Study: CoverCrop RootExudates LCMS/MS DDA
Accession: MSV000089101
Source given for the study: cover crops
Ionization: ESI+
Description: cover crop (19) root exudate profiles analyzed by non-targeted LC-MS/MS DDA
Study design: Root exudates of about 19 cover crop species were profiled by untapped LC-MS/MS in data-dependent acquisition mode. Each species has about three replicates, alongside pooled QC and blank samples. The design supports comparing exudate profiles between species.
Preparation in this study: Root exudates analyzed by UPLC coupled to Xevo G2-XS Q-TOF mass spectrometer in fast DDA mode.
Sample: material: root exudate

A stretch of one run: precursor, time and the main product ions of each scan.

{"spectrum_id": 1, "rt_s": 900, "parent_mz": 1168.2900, "peaks": [[247.1746, 35], [676.4209, 100], [822.2163, 38], [1006.3567, 37]]}

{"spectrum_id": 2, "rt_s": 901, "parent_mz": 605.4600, "peaks": [[175.0338, 6], [311.3032, 5], [347.1938, 7], [434.1900, 5], [517.3167, 6], [564.3903, 7], [603.7082, 8], [605.4649, 100]]}

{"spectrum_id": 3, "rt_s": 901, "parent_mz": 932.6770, "peaks": [[429.3583, 15], [446.0772, 15], [599.4960, 14], [599.5284, 27], [828.7209, 14], [848.6048, 18], [874.9453, 25], [879.7443, 34], [879.7665, 35], [897.6615, 15], [932.6769, 100]]}

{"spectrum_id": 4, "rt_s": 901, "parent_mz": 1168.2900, "peaks": [[361.7448, 10], [485.9927, 8], [519.0682, 8], [688.5876, 11], [767.9605, 7], [829.5349, 10], [879.1302, 8], [913.5825, 10], [919.9189, 7], [932.1092, 9], [977.1542, 7], [1059.4894, 10], [1168.2772, 100]]}

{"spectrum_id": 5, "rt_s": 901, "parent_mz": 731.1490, "peaks": [[194.1240, 17], [206.9966, 10], [289.1309, 12], [311.7016, 9], [439.3817, 8], [497.2643, 8], [564.9347, 10], [568.3646, 10], [599.8703, 8], [625.9701, 11], [682.4690, 11], [685.4672, 10], [723.4849, 10], [731.1464, 100]]}

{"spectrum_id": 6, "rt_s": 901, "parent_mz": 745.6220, "peaks": [[133.0861, 68], [395.1333, 83], [430.2974, 57], [547.3301, 40], [547.4034, 81], [565.0651, 66], [565.5381, 100], [673.4857, 51], [677.4872, 49], [710.5309, 40], [718.3727, 45], [723.2020, 66], [728.4517, 43], [745.6249, 47]]}

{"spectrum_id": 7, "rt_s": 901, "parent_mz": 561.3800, "peaks": [[208.0956, 29], [273.1389, 31], [329.1564, 29], [334.0567, 55], [351.8931, 100], [400.9859, 31], [439.8015, 29], [520.4612, 97]]}

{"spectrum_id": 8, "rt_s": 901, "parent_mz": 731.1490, "peaks": [[253.2489, 11], [374.0037, 4], [415.2437, 3], [431.1880, 3], [568.4360, 3], [602.9776, 3], [643.6282, 5], [689.4055, 4], [721.3550, 3], [731.1577, 100]]}

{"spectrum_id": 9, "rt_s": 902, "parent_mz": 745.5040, "peaks": [[283.0536, 5], [296.0126, 11], [309.1986, 10], [342.0110, 5], [519.1268, 6], [519.2676, 6], [547.3347, 5], [572.5297, 5], [583.3837, 9], [626.6588, 5], [665.0106, 6], [704.9453, 6], [705.5836, 6], [745.5005, 100]]}

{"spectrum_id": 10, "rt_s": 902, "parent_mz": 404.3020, "peaks": [[135.1169, 58], [176.0571, 50], [181.0907, 100], [190.0933, 97], [191.0925, 58], [308.2389, 64], [347.1398, 58], [353.0157, 69]]}

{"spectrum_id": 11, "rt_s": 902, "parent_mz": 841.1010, "peaks": [[101.0705, 34], [179.1153, 100], [205.1175, 34], [233.1812, 36], [248.1523, 40], [482.9259, 40], [596.8873, 38], [621.8900, 47], [631.5451, 40], [713.5938, 53], [805.5721, 36], [818.5576, 74], [819.1740, 41], [841.0979, 89]]}

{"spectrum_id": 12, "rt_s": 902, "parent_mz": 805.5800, "peaks": [[59.0634, 72], [177.1083, 38], [302.2076, 55], [318.0270, 51], [335.8848, 43], [388.0648, 64], [463.0241, 62], [524.2809, 100], [533.6795, 43], [543.2483, 38], [587.3979, 47], [592.4772, 81], [603.3433, 85], [729.5344, 43]]}

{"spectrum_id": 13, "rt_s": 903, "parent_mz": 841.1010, "peaks": [[222.1514, 100], [399.3302, 67], [421.0709, 80], [479.1699, 87], [555.3192, 77], [588.8565, 80], [598.9191, 93], [698.4895, 77], [731.1811, 73], [751.5236, 67], [773.4974, 80], [781.5237, 90], [795.8959, 70], [806.5414, 83]]}

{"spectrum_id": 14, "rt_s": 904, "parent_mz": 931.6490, "peaks": [[565.3823, 8], [846.0478, 5], [931.6614, 100]]}

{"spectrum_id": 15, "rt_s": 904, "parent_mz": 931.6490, "peaks": [[90.9779, 2], [175.1280, 3], [229.9123, 2], [341.3333, 4], [345.9209, 5], [577.8173, 3], [583.0704, 3], [635.4965, 2], [686.4483, 3], [744.6414, 4], [835.2591, 3], [864.1274, 3], [886.5214, 3], [931.6360, 100]]}

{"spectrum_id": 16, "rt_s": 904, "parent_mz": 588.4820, "peaks": [[119.0905, 100], [141.0729, 100], [233.1439, 80], [245.0814, 49], [287.1254, 78], [319.2043, 60], [445.3569, 51], [543.3198, 78]]}

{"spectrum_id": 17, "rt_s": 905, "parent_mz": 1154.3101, "peaks": [[825.7531, 60], [890.9678, 100], [1107.9620, 67], [1113.0406, 77], [1147.2609, 70]]}

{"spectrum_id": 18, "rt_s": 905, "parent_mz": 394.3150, "peaks": [[59.0606, 54], [89.0616, 74], [123.1185, 51], [206.2041, 60], [240.1803, 51], [255.1555, 100], [270.1899, 57], [297.2473, 63], [353.3593, 66]]}

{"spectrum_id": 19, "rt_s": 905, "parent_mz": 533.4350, "peaks": [[109.1002, 50], [113.0072, 34], [207.0717, 59], [249.1494, 45], [260.0855, 32], [290.2251, 32], [301.1347, 45], [313.2605, 36], [323.3135, 84], [380.7299, 55], [474.2573, 100], [485.3014, 32], [489.1468, 55]]}

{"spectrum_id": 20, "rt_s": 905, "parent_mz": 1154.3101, "peaks": [[281.1105, 59], [437.0825, 44], [746.6985, 49], [766.1641, 51], [771.9001, 44], [877.4940, 54], [900.4838, 46], [977.9225, 76], [1024.9381, 44], [1112.8856, 51], [1114.9825, 100], [1127.7726, 73]]}

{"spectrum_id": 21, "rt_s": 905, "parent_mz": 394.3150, "peaks": [[95.0853, 29], [133.0876, 26], [134.0944, 95], [163.1582, 100], [196.2218, 51], [201.1294, 25], [227.0685, 29], [238.7292, 25], [259.1283, 25], [263.1328, 46], [279.1900, 64], [304.2585, 30], [334.2007, 26], [349.2443, 29]]}

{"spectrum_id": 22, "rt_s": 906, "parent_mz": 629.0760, "peaks": [[267.0942, 36], [343.2157, 27], [351.3275, 94], [356.2593, 37], [408.0759, 28], [418.4701, 28], [447.2895, 88], [487.3633, 49], [497.7344, 34], [505.3566, 30], [519.0862, 100], [572.4248, 31], [602.3027, 28]]}

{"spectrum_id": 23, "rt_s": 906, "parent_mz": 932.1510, "peaks": [[415.3354, 51], [529.3093, 44], [677.0237, 46], [730.8211, 63], [762.7614, 100], [789.6170, 51], [848.4133, 49]]}

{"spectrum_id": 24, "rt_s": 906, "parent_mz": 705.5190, "peaks": [[72.0906, 30], [97.1020, 36], [187.1290, 36], [280.9613, 31], [343.2258, 27], [361.2799, 33], [383.2124, 25], [494.0758, 25], [501.2697, 79], [505.3188, 37], [552.7461, 33], [559.4632, 100], [662.3209, 27], [664.4731, 27]]}

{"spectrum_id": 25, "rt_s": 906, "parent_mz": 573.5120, "peaks": [[147.1161, 5], [184.1168, 5], [319.1385, 5], [527.4047, 7], [533.4592, 100]]}

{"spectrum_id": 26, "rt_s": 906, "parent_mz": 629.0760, "peaks": [[134.0894, 78], [134.1020, 65], [165.9225, 45], [177.1264, 84], [262.1456, 51], [339.2366, 44], [343.8109, 100], [364.2339, 35], [367.3124, 67], [390.2509, 42], [416.2685, 44], [471.3196, 51], [567.2365, 33], [616.9307, 33]]}

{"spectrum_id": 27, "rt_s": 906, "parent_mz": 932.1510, "peaks": [[297.0851, 3], [417.1260, 3], [607.8010, 5], [607.8655, 7], [671.7902, 4], [741.1774, 4], [743.8339, 4], [831.6290, 7], [850.9881, 8], [867.4224, 3], [914.2186, 3], [932.1509, 100]]}

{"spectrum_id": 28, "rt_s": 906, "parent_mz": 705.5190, "peaks": [[145.1037, 3], [169.0428, 3], [336.9660, 5], [369.0808, 3], [390.9342, 3], [392.1687, 3], [423.2793, 3], [454.3001, 3], [605.4176, 3], [637.3705, 3], [663.4606, 7], [677.5749, 3], [692.9369, 3], [705.5228, 100]]}

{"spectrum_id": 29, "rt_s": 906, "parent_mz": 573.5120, "peaks": [[145.0305, 9], [151.0320, 8], [236.2348, 9], [240.1370, 12], [295.1530, 9], [343.1765, 8], [371.8004, 28], [450.4821, 24], [528.1625, 13], [533.1862, 11], [533.4498, 100], [533.4670, 63], [545.3278, 9], [570.3306, 12]]}

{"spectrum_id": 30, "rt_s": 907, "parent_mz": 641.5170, "peaks": [[256.9526, 68], [283.2595, 71], [329.9264, 64], [339.0465, 71], [383.1122, 75], [427.8975, 82], [442.2837, 68], [583.8900, 100], [596.3291, 96]]}

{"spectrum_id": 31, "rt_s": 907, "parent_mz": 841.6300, "peaks": [[206.0284, 20], [231.0958, 31], [337.0472, 22], [343.8944, 82], [564.4457, 52], [578.4469, 20], [607.4639, 45], [677.9301, 20], [729.9434, 27], [759.9219, 20], [794.4913, 40], [806.5663, 43], [806.5829, 21], [841.6387, 100]]}

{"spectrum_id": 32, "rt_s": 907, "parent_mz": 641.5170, "peaks": [[95.0846, 100], [237.2204, 88], [303.1425, 46], [304.2084, 49], [397.2425, 66], [545.4186, 44], [554.9590, 44], [568.3456, 73], [579.5854, 49], [599.3758, 51]]}

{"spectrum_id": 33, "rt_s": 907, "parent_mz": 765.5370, "peaks": [[107.9701, 1], [185.1519, 1], [408.4163, 1], [418.4112, 1], [427.8413, 1], [432.0912, 1], [491.3591, 1], [553.4532, 1], [600.5737, 1], [751.3621, 1], [752.0021, 1], [755.7031, 1], [757.8481, 1], [765.5412, 100]]}

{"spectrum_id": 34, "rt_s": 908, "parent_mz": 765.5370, "peaks": [[344.9896, 2], [357.0555, 1], [395.2922, 1], [472.2657, 1], [548.3387, 2], [624.3892, 1], [630.1840, 1], [650.7664, 1], [656.0648, 1], [691.1161, 1], [728.5798, 1], [751.5347, 1], [758.7699, 1], [765.5431, 100]]}

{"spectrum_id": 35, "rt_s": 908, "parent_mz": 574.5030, "peaks": [[133.1014, 4], [233.2401, 12], [444.4290, 6], [533.4551, 100], [533.4846, 12], [534.4460, 23], [544.2525, 6], [572.9740, 4]]}

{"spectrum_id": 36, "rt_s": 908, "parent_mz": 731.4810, "peaks": [[175.1298, 53], [341.1877, 70], [387.2427, 46], [396.9900, 66], [397.1897, 68], [426.1025, 77], [503.2952, 48], [507.3452, 100], [509.7500, 81], [515.9426, 48], [557.0845, 62], [583.4039, 90], [599.9658, 53], [695.4864, 79]]}

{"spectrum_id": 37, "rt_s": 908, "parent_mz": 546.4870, "peaks": [[109.0186, 5], [123.1173, 5], [210.1960, 5], [262.2518, 6], [283.2639, 100], [284.2886, 21], [319.2464, 5], [352.1734, 4], [353.2794, 8], [427.3052, 4], [427.8104, 10], [489.3142, 5], [500.3121, 5], [501.2796, 4]]}

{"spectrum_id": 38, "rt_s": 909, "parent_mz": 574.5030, "peaks": [[229.0453, 9], [283.2763, 5], [487.2814, 5], [487.5090, 5], [533.4538, 100], [534.4431, 25], [534.4612, 17], [534.4776, 9], [535.4608, 4]]}

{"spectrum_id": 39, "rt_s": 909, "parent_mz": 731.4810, "peaks": [[216.1259, 7], [223.0818, 7], [285.2489, 9], [296.3369, 8], [328.9297, 11], [357.1440, 9], [359.2083, 11], [428.9564, 8], [476.2156, 10], [479.9347, 9], [499.2662, 7], [531.9301, 14], [718.8172, 7], [731.4788, 100]]}

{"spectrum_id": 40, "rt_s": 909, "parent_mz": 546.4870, "peaks": [[121.1130, 6], [149.1325, 4], [203.0979, 4], [268.1573, 8], [283.2637, 100], [284.2674, 11], [292.9742, 4], [419.1896, 5], [493.9022, 4]]}

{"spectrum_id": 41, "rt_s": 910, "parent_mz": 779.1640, "peaks": [[272.1958, 6], [301.1824, 4], [417.8109, 3], [449.0200, 2], [520.3025, 3], [523.3286, 3], [550.2203, 3], [623.9380, 3], [675.2188, 3], [677.4143, 3], [694.4591, 3], [697.1559, 4], [773.4275, 3], [779.1541, 100]]}

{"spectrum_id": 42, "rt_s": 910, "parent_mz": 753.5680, "peaks": [[81.0339, 5], [159.1405, 5], [291.2320, 6], [319.2969, 5], [414.2756, 5], [462.7975, 8], [509.2651, 5], [515.2416, 6], [642.9478, 7], [682.5165, 5], [696.0745, 5], [711.5065, 8], [733.4735, 9], [753.5731, 100]]}

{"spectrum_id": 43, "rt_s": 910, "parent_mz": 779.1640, "peaks": [[229.1303, 60], [273.1901, 70], [430.0800, 44], [487.3377, 60], [496.8181, 47], [517.3085, 98], [544.0083, 47], [562.8648, 53], [680.9185, 56], [706.4474, 100], [706.5132, 60], [716.5694, 74], [753.5009, 49], [760.5168, 70]]}

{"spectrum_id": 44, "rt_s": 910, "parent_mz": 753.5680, "peaks": [[117.0862, 3], [345.0862, 4], [583.1212, 5], [606.9362, 3], [641.5252, 4], [656.7137, 3], [704.0818, 5], [715.9800, 7], [722.4699, 4], [731.1519, 4], [731.4809, 4], [736.5493, 5], [737.6091, 4], [753.5737, 100]]}

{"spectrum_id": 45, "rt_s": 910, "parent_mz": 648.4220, "peaks": [[121.0991, 65], [123.9334, 50], [179.1066, 72], [226.9591, 65], [227.2074, 65], [255.2423, 74], [298.2728, 54], [336.2206, 59], [397.4509, 57], [410.9389, 89], [450.4174, 61], [565.4329, 59], [587.4432, 100], [593.5298, 89]]}

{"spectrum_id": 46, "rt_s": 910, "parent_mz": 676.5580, "peaks": [[194.1536, 54], [240.1084, 51], [384.2370, 54], [423.1024, 62], [507.3021, 62], [530.5387, 59], [533.4620, 85], [562.2112, 100], [621.5712, 69], [642.5034, 79], [666.9213, 64]]}

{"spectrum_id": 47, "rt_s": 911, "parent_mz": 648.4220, "peaks": [[255.2184, 50], [269.2522, 69], [293.1346, 56], [326.9834, 58], [356.2170, 56], [394.2771, 86], [426.9404, 58], [519.3087, 53], [575.3109, 69], [610.5054, 53], [613.5420, 78], [620.3861, 58], [627.8981, 100], [630.5942, 67]]}

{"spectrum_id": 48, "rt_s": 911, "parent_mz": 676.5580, "peaks": [[281.9987, 32], [429.1149, 32], [434.3793, 100], [477.2774, 24], [521.9589, 27]]}

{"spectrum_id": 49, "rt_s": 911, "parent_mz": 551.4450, "peaks": [[201.9814, 22], [226.9974, 20], [256.2732, 100], [282.2786, 52], [282.2895, 35], [296.2888, 20], [296.3055, 27], [299.3011, 32], [332.0754, 19], [383.1395, 20], [492.4154, 23], [505.2715, 24], [507.2357, 18]]}

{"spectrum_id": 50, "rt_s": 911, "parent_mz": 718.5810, "peaks": [[107.0833, 57], [301.0795, 59], [301.0929, 65], [415.3257, 49], [445.2905, 73], [463.3898, 51], [473.1147, 70], [477.3088, 57], [524.2727, 89], [536.2883, 68], [629.4150, 51], [634.4865, 100], [691.4622, 54], [697.1779, 51]]}

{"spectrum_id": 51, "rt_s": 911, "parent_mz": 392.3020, "peaks": [[60.0638, 49], [97.0630, 57], [147.1150, 100], [153.0553, 49], [212.1399, 51], [333.1389, 62]]}

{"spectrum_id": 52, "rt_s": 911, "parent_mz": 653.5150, "peaks": [[64.9787, 6], [157.1152, 6], [158.9702, 11], [244.9152, 6], [245.2212, 8], [337.0866, 7], [363.3161, 12], [384.7559, 7], [398.3633, 12], [495.2242, 6], [608.4062, 7], [618.5751, 8], [618.6426, 7], [636.5879, 100]]}

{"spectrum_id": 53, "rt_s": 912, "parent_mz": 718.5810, "peaks": [[150.1001, 53], [251.0403, 41], [295.2709, 47], [301.0770, 42], [301.2299, 49], [305.0898, 34], [313.1863, 47], [318.1487, 51], [323.1935, 44], [374.1152, 36], [401.1674, 46], [435.2764, 100], [480.3016, 41], [526.1361, 47]]}

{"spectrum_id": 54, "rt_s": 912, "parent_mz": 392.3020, "peaks": [[81.0670, 32], [141.1337, 58], [177.1129, 45], [280.0954, 30], [351.1579, 30], [363.2477, 52], [392.3051, 100]]}

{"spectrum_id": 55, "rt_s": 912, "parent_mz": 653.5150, "peaks": [[262.2475, 20], [262.2614, 63], [280.2735, 24], [307.1795, 24], [311.2977, 22], [382.3689, 27], [570.9575, 21], [608.3979, 33], [612.9335, 22], [618.5775, 24], [636.5038, 30], [636.5924, 100], [636.6138, 44], [641.8297, 27]]}

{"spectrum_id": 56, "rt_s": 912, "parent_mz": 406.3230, "peaks": [[107.0477, 32], [119.0157, 100], [158.0666, 41], [159.0769, 26], [161.0182, 35], [161.1341, 74], [179.0623, 28], [184.9909, 29], [205.1947, 31], [263.0858, 28], [291.1623, 29], [315.2693, 47], [361.3248, 35], [389.1964, 53]]}

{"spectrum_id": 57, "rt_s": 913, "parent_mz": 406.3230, "peaks": [[65.0432, 58], [119.0943, 58], [147.0349, 50], [185.0311, 61], [196.1368, 63], [241.0393, 47], [245.0904, 47], [255.1971, 100], [347.1931, 53], [365.2211, 47]]}

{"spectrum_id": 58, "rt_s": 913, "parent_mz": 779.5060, "peaks": [[73.0677, 58], [81.0293, 38], [118.0620, 52], [144.0737, 46], [170.1975, 54], [218.1302, 100], [299.9603, 35], [318.8883, 38], [495.0236, 37], [503.0946, 38], [640.9214, 38], [718.5747, 46]]}

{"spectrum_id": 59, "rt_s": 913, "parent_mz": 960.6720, "peaks": [[750.6360, 100], [799.6078, 83], [844.5630, 56], [878.9996, 75], [911.6144, 50]]}

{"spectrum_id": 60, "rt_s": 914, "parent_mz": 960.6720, "peaks": [[297.2686, 22], [311.1385, 27], [415.9598, 100], [426.0809, 24], [431.3731, 26], [723.8903, 22], [829.1483, 30], [873.9328, 38], [896.9014, 57], [914.3154, 52], [916.6479, 21], [931.6745, 23], [954.8586, 26]]}

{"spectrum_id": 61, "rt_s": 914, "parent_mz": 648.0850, "peaks": [[83.0818, 43], [227.2021, 45], [255.2402, 50], [269.2620, 93], [282.1790, 48], [283.2661, 75], [342.0254, 43], [397.0829, 48], [464.3135, 41], [510.2198, 50], [597.5175, 100], [621.4073, 41], [629.6152, 45], [638.6667, 45]]}

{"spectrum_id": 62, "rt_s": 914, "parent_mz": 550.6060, "peaks": [[142.9723, 28], [184.8876, 26], [255.9419, 25], [268.2625, 47], [272.2573, 25], [282.2762, 26], [285.2875, 22], [296.2954, 53], [313.3111, 25], [313.3371, 68], [327.3346, 49], [382.1603, 32], [384.2271, 100], [533.5439, 25]]}

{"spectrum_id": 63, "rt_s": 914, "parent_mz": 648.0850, "peaks": [[133.0873, 48], [177.1201, 34], [250.2222, 33], [255.2284, 43], [263.2667, 33], [264.1919, 41], [283.2609, 33], [284.2821, 62], [296.9865, 43], [311.2967, 100], [353.1227, 33], [589.4868, 77], [607.3246, 54], [629.3942, 34]]}

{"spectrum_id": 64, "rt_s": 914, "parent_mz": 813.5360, "peaks": [[301.2078, 22], [370.3782, 19], [531.3727, 22], [548.4027, 22], [570.1462, 24], [619.1917, 18], [649.1767, 18], [683.8774, 32], [715.5367, 31], [746.4583, 22], [768.4954, 30], [779.8597, 23], [785.1897, 32], [813.5239, 100]]}

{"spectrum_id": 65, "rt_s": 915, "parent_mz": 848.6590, "peaks": [[99.0783, 4], [219.1898, 12], [252.1818, 5], [396.7833, 5], [460.8020, 5], [507.2627, 4], [535.1575, 4], [579.5277, 4], [774.5020, 4], [778.4136, 5], [786.5490, 4], [809.0789, 18], [812.6647, 8], [848.6602, 100]]}

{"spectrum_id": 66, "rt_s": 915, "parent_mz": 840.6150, "peaks": [[137.0989, 14], [393.2624, 15], [630.9332, 22], [756.5690, 13], [772.9955, 13], [782.1924, 15], [804.6539, 13], [813.5436, 14], [827.5421, 13], [837.7183, 13], [840.6097, 100]]}

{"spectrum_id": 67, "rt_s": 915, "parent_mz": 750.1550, "peaks": [[283.2715, 11], [300.8960, 7], [382.0891, 5], [429.2882, 9], [519.4562, 14], [560.4999, 6], [615.4833, 6], [669.6328, 7], [686.4625, 9], [691.5241, 5], [704.4617, 6], [704.5526, 6], [707.1750, 5], [750.1628, 100]]}

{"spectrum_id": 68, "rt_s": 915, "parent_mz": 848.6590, "peaks": [[252.2029, 3], [284.3022, 2], [400.3717, 2], [440.9592, 3], [565.4708, 2], [621.1536, 3], [646.6469, 3], [659.4628, 3], [668.1697, 3], [676.9462, 4], [709.9354, 3], [806.5601, 3], [812.7052, 3], [848.6598, 100]]}

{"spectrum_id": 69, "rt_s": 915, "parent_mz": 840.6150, "peaks": [[147.9966, 9], [269.2096, 12], [448.1053, 12], [514.4230, 30], [540.1373, 8], [620.5441, 16], [650.7983, 11], [672.3438, 10], [811.5621, 11], [825.5353, 22], [840.6091, 100]]}

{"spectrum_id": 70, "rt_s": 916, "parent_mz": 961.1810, "peaks": [[263.1674, 10], [587.4053, 8], [590.1956, 8], [762.3931, 12], [797.1107, 10], [862.5590, 10], [873.3574, 18], [899.6948, 10], [916.0425, 7], [921.0251, 8], [953.4448, 9], [959.0272, 10], [961.1776, 100]]}

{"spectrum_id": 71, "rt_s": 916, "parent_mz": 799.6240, "peaks": [[242.9270, 8], [275.0758, 7], [335.1773, 4], [363.2480, 4], [496.3312, 4], [499.7343, 4], [571.9666, 5], [646.3865, 4], [725.6411, 4], [727.4922, 4], [764.5245, 8], [793.6661, 4], [796.3022, 5], [799.6273, 100]]}

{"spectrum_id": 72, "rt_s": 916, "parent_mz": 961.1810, "peaks": [[297.2980, 3], [467.2314, 3], [513.3439, 6], [516.6205, 3], [534.4463, 3], [648.3414, 3], [667.2813, 3], [698.0098, 3], [744.8298, 7], [747.9102, 4], [758.4542, 4], [845.5563, 3], [878.9526, 7], [961.1677, 100]]}

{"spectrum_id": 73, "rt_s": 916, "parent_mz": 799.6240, "peaks": [[113.1149, 4], [299.0920, 5], [367.2122, 5], [511.1893, 4], [583.5793, 3], [600.5278, 4], [712.3662, 3], [757.5383, 6], [758.4536, 5], [763.5029, 3], [766.0688, 4], [781.6509, 6], [784.2473, 5], [799.6301, 100]]}

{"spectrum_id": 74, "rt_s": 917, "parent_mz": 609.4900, "peaks": [[231.0564, 28], [323.1434, 28], [443.3286, 36], [489.0607, 52], [580.2470, 31], [609.4842, 100]]}

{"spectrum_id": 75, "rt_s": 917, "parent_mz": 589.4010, "peaks": [[198.0962, 50], [255.2370, 45], [337.1754, 43], [388.8966, 43], [395.1146, 50], [407.2329, 52], [429.2517, 50], [469.1521, 43], [518.0874, 76], [524.0520, 50], [571.3142, 45], [582.7192, 100]]}

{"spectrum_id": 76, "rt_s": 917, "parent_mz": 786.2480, "peaks": [[115.0719, 38], [172.1019, 40], [180.1064, 50], [323.0859, 42], [439.3696, 36], [459.0649, 40], [507.1496, 36], [508.1683, 42], [629.2546, 84], [670.9515, 50], [704.9727, 62], [742.3841, 100], [745.6503, 44]]}

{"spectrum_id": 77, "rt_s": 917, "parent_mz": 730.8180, "peaks": [[106.9633, 9], [177.1129, 11], [267.1833, 9], [301.0826, 15], [307.1453, 9], [313.2785, 9], [448.3194, 9], [532.2971, 11], [571.8561, 12], [606.2458, 10], [659.3780, 19], [684.5154, 10], [697.4634, 17], [730.8204, 100]]}

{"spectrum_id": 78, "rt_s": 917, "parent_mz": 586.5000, "peaks": [[109.0988, 83], [111.1213, 96], [303.1555, 75], [315.1913, 83], [433.8134, 87], [542.3246, 100], [568.3985, 79]]}

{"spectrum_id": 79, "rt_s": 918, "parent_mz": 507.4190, "peaks": [[89.0628, 88], [145.0925, 75], [173.0252, 52], [218.9190, 45], [252.1710, 62], [255.0201, 70], [281.0309, 52], [307.1933, 65], [371.1604, 60], [405.2622, 47], [407.2662, 70], [465.1748, 100]]}

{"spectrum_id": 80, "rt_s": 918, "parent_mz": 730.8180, "peaks": [[218.1225, 9], [231.1016, 14], [231.1591, 13], [255.2632, 11], [470.7322, 13], [521.1238, 10], [601.4901, 10], [620.4932, 9], [645.5101, 10], [652.3691, 10], [688.9854, 10], [730.8095, 100]]}

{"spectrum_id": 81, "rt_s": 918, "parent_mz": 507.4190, "peaks": [[87.0404, 23], [237.0124, 26], [253.1016, 32], [277.2071, 45], [284.9397, 23], [391.2152, 100], [402.1872, 25], [403.1604, 24]]}

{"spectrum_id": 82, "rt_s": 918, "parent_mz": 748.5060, "peaks": [[100.0801, 47], [215.1367, 73], [217.0845, 67], [312.2642, 86], [331.1030, 47], [389.2528, 84], [399.3427, 67], [463.2267, 61], [486.4456, 53], [516.8431, 100], [551.3043, 55], [575.5269, 51], [619.4183, 47], [674.5113, 51]]}

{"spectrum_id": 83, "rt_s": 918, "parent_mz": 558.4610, "peaks": [[107.9666, 40], [107.9721, 52], [121.1089, 77], [175.0295, 75], [179.0605, 54], [211.1110, 38], [226.9545, 50], [280.0841, 44], [296.1844, 84], [490.2873, 92], [501.4615, 38], [517.4874, 44], [558.4591, 100]]}

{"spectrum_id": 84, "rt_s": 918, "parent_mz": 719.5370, "peaks": [[221.1405, 23], [301.0763, 20], [315.2676, 22], [378.2491, 22], [413.0231, 21], [415.1366, 26], [451.7724, 29], [464.2951, 20], [563.4321, 65], [564.6439, 23], [567.4697, 20], [567.9231, 20], [692.4814, 28], [719.5317, 100]]}

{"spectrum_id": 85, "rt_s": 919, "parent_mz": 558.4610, "peaks": [[125.0857, 63], [149.0954, 40], [161.0199, 42], [247.0675, 87], [274.0922, 35], [275.1830, 50], [305.0573, 40], [371.3619, 35], [393.3502, 35], [517.2273, 87], [517.4733, 37], [517.5051, 62], [518.4908, 100], [527.6860, 46]]}

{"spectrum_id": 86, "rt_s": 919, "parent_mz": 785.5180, "peaks": [[222.1488, 61], [233.9066, 50], [260.1756, 47], [354.0586, 76], [441.2916, 55], [468.3039, 79], [475.5695, 100], [507.4433, 66], [507.4584, 71], [508.4313, 71], [526.3511, 47], [633.1482, 79], [713.1360, 58], [766.6333, 53]]}

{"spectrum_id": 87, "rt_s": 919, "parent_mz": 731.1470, "peaks": [[117.0880, 22], [164.9180, 30], [349.2196, 60], [377.2557, 27], [407.1424, 23], [498.3887, 20], [561.8500, 41], [619.1500, 20], [621.4287, 35], [690.9788, 23], [695.9590, 100], [696.6002, 22], [718.0589, 32], [728.4894, 19]]}

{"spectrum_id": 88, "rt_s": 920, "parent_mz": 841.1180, "peaks": [[219.0673, 7], [425.1652, 5], [445.1155, 8], [505.3880, 7], [583.0126, 9], [626.6264, 10], [672.5579, 12], [684.9401, 6], [757.4919, 7], [781.9677, 7], [801.5648, 6], [806.5729, 6], [825.4407, 7], [841.1274, 100]]}

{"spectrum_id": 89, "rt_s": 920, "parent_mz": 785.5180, "peaks": [[360.1103, 53], [454.8839, 100], [461.1750, 47], [468.2161, 63], [472.3571, 42], [482.3911, 70], [507.4370, 44], [599.4808, 51], [651.9796, 67], [662.9283, 56], [717.5682, 58], [739.6647, 42], [744.9497, 67], [758.0325, 47]]}

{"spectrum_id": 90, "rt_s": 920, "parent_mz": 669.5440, "peaks": [[217.9473, 22], [242.1465, 30], [387.9317, 42], [501.1713, 22], [524.9501, 22], [546.9557, 53], [569.0003, 33], [585.4489, 31], [633.3548, 22], [653.4573, 26], [663.1027, 100]]}

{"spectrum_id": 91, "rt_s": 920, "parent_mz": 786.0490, "peaks": [[170.0952, 5], [269.1032, 4], [303.1093, 4], [394.2099, 7], [413.1123, 5], [505.2378, 4], [508.4344, 4], [621.4174, 4], [654.7429, 4], [660.9394, 4], [701.9382, 4], [725.7198, 4], [764.8752, 5], [786.0502, 100]]}
